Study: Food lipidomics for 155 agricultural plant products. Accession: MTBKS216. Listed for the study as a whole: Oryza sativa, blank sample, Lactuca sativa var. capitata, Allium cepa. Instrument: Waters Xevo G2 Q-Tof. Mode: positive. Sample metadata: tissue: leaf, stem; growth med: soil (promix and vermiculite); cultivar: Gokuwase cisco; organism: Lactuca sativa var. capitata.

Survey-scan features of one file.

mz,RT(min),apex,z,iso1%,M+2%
1469.0578,4.00,6.2e4,1,90,46
577.5164,4.00,4.1e4,1,42,-
766.5569,4.00,3.9e4,1,41,-
744.5521,4.00,3.2e4,1,51,13
687.4938,4.00,2.5e4,-,-,-
749.5299,4.00,2.4e4,1,40,-
1443.0398,4.00,2.3e4,1,86,38
1564.1250,4.00,1.4e4,-,-,-
1497.0742,4.00,1.3e4,1,49,21
1482.0623,4.00,1.3e4,1,49,-
1531.0919,4.00,7.7e3,-,-,-
1524.0964,4.00,7.0e3,1,35,-
337.2732,4.00,5.6e3,-,-,-
1402.0001,4.00,3.8e3,-,-,-
1456.0252,4.00,3.0e3,-,-,-
1463.0376,4.00,3.0e3,-,-,-
1543.0858,4.00,2.7e3,1,106,-
1520.0804,4.00,2.6e3,-,-,-
787.5669,4.00,1.8e3,-,-,-
1427.0142,4.03,1.2e4,1,90,47
946.6450,4.03,6.9e3,-,-,-
1490.0485,4.03,4.6e3,-,-,-
1401.0182,4.03,1.9e3,-,-,-
934.6444,4.07,3.2e5,-,-,-
732.5516,4.07,7.5e4,1,48,-
936.6512,4.07,5.8e4,-,-,-
730.5354,4.07,2.1e4,-,-,-
601.5188,4.07,4.0e3,-,-,-
713.5061,4.07,3.6e3,-,-,-
1420.0426,4.07,2.8e3,-,-,-
678.5054,4.07,2.7e3,-,-,-
425.7999,4.07,1.8e3,-,-,-
808.5802,4.10,3.0e4,1,50,12
690.5071,4.10,5.1e3,-,-,-
904.5603,4.10,2.0e3,-,-,-
903.5582,4.10,1.8e3,-,-,-
770.5750,4.14,1.1e5,1,51,13
591.4982,4.14,1.9e4,1,37,-
1540.1344,4.14,9.3e3,-,-,-
1511.1055,4.14,6.4e3,-,-,-
